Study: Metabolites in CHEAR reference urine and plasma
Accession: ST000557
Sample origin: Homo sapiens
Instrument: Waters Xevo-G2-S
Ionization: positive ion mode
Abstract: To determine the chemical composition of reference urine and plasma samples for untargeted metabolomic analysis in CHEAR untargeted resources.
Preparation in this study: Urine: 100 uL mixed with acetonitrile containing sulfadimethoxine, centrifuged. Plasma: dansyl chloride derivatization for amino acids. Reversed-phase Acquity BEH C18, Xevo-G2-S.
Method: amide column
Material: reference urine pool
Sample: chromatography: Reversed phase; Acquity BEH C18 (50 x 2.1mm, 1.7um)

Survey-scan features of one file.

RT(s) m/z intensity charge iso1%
392 311.176 4.1e2 - -
392 769.154 4.1e2 - -
392 657.044 3.2e2 - -
392 279.074 2.4e2 - -
393 415.057 9.4e2 - -
393 151.029 6.8e2 - -
393 171.150 6.4e2 - -
393 348.851 5.5e2 - -
393 409.192 4.7e2 - -
393 863.326 4.6e2 - -
393 125.986 3.6e2 - -
393 319.158 3.5e2 - -
393 139.987 3.2e2 - -
393 297.047 3.0e2 - -
393 307.231 2.9e2 - -
393 722.504 2.8e2 - -
393 158.151 2.7e2 - -
393 133.065 2.6e2 - -
394 110.023 1.2e3 - -
394 224.130 7.0e2 - -
394 655.027 4.7e2 - -
394 354.128 2.6e2 - -
394 305.157 2.5e2 - -
395 141.963 7.2e2 - -
395 146.079 7.0e2 - -
395 344.230 6.1e2 - -
395 656.994 5.1e2 - -
395 253.953 4.7e2 - -
395 498.394 4.0e2 - -
395 252.054 3.6e2 - -
395 183.987 1.7e2 - -
396 279.101 1.1e3 - -
396 114.070 8.9e2 - -
396 157.060 4.6e2 - -
396 288.173 4.5e2 - -
396 590.433 4.5e2 - -
396 253.967 3.4e2 - -
396 382.893 3.2e2 - -
396 124.086 2.8e2 - -
396 722.492 2.3e2 - -
397 279.088 9.7e2 - -
397 241.013 3.4e2 - -
397 416.035 3.3e2 - -
397 477.052 3.0e2 - -
397 473.104 2.9e2 - -
397 348.866 2.6e2 - -
398 250.093 1.5e3 - -
398 347.134 1.0e3 - -
398 429.113 6.8e2 - -
398 401.139 5.4e2 - -
398 657.018 5.1e2 - -
398 136.060 4.2e2 - -
398 543.072 3.2e2 - -
398 308.903 2.9e2 - -
399 291.910 1.3e3 - -
399 298.093 1.2e3 - -
399 347.147 8.6e2 - -
399 556.282 5.2e2 - -
399 288.166 4.9e2 - -
399 200.076 4.2e2 - -
399 163.112 4.1e2 - -
399 295.973 2.7e2 - -
400 114.062 1.0e3 - -
400 174.086 6.3e2 - -
400 711.109 4.9e2 - -
400 222.110 4.2e2 - -
400 203.996 3.5e2 - -
400 299.036 3.1e2 - -
400 326.183 2.4e2 - -
401 163.085 1.1e3 - -
401 131.164 6.1e2 - -
401 170.044 5.4e2 - -
401 163.075 4.9e2 - -
401 641.042 4.7e2 - -
401 657.033 4.3e2 - -
401 400.129 4.0e2 - -
401 310.907 2.6e2 - -
401 359.999 2.4e2 - -
402 278.960 7.2e2 - -
402 171.147 4.7e2 - -
402 348.847 4.4e2 - -
402 152.033 4.2e2 - -
402 543.059 4.0e2 - -
402 138.060 3.4e2 - -
403 172.116 1.6e3 - -
403 239.145 6.1e2 - -
403 713.076 5.0e2 - -
403 132.072 4.9e2 - -
403 425.307 4.7e2 - -
403 138.052 4.5e2 - -
403 144.101 4.3e2 - -
403 453.872 4.0e2 - -
403 546.397 3.8e2 - -
403 300.205 3.4e2 - -
403 430.856 3.4e2 - -
403 133.063 3.2e2 - -
403 445.101 3.1e2 - -
403 327.199 3.1e2 - -
404 415.053 1.5e3 - -
404 123.055 1.0e3 - -
404 193.927 7.0e2 - -
404 353.110 6.6e2 - -
404 224.119 5.3e2 - -
404 224.003 4.7e2 - -
404 290.028 4.4e2 - -
404 436.850 3.1e2 - -
404 414.861 3.0e2 - -
404 162.116 2.4e2 - -
404 195.126 2.2e2 - -
405 316.896 9.0e2 - -
405 204.992 5.6e2 - -
405 452.854 4.8e2 - -
405 105.953 4.3e2 - -
405 410.956 4.2e2 - -
405 208.986 3.3e2 - -
406 711.091 5.7e2 - -
406 239.943 5.4e2 - -
406 432.288 4.7e2 - -
406 116.060 3.8e2 - -
406 140.004 3.3e2 - -
406 299.052 2.4e2 - -
406 711.063 2.2e2 - -
407 279.093 1.4e3 - -
407 411.850 8.8e2 - -
407 297.056 7.9e2 - -
407 417.024 4.5e2 - -
407 350.939 4.3e2 - -
407 237.049 4.0e2 - -
407 171.043 3.2e2 - -
407 312.970 3.1e2 - -
407 443.808 2.5e2 - -
407 275.944 2.4e2 - -
408 417.037 1.3e3 - -
408 171.151 5.6e2 - -
408 132.079 5.6e2 - -
408 439.928 3.9e2 - -
408 156.070 3.9e2 - -
408 280.954 2.6e2 - -
408 194.119 2.6e2 - -
409 360.980 1.5e3 - -
409 431.895 7.1e2 - -
409 585.187 6.6e2 - -
409 118.082 6.4e2 - -
409 333.926 6.3e2 - -
409 344.224 4.5e2 - -
409 585.168 4.2e2 - -
409 382.881 3.5e2 - -
409 379.883 3.3e2 - -
409 389.879 3.3e2 - -
410 509.190 5.1e2 - -
410 333.907 5.1e2 - -
410 639.106 3.7e2 - -
410 488.243 3.2e2 - -
410 277.968 2.8e2 - -
411 244.113 1.0e3 - -
411 276.969 8.9e2 - -
411 236.947 8.5e2 - -
411 411.843 6.5e2 - -
411 316.902 6.0e2 - -
411 244.101 6.0e2 - -
411 705.129 5.8e2 - -
411 172.953 4.9e2 - -
411 379.904 4.6e2 - -
411 607.134 4.0e2 - -
411 376.925 3.0e2 - -
412 259.939 1.2e3 - -
412 359.883 7.0e2 - -
412 484.814 5.0e2 - -
414 201.986 1.0e3 - -
414 201.999 8.5e2 - -
414 236.963 8.2e2 - -
414 335.137 4.4e2 - -
414 310.916 4.2e2 - -
414 489.216 3.8e2 - -
414 110.070 3.6e2 - -
414 505.901 3.1e2 - -
415 275.961 1.4e3 - -
415 308.912 8.8e2 - -
415 452.862 8.8e2 - -
415 129.020 5.6e2 - -
415 312.979 3.3e2 - -
415 208.978 2.8e2 - -
416 358.986 1.4e3 - -
416 193.924 1.0e3 - -
416 400.890 6.5e2 - -
416 277.957 4.8e2 - -
416 110.527 3.6e2 - -
416 552.785 2.5e2 - -
417 112.016 1.0e3 - -
417 239.937 9.8e2 - -
417 287.891 8.9e2 - -
417 161.981 6.8e2 - -
417 309.911 5.4e2 - -
417 373.895 4.9e2 - -
417 275.936 4.5e2 - -
417 334.868 4.4e2 - -
417 572.789 3.8e2 - -
418 112.023 5.8e2 - -
418 400.906 4.7e2 - -
418 375.882 3.8e2 - -
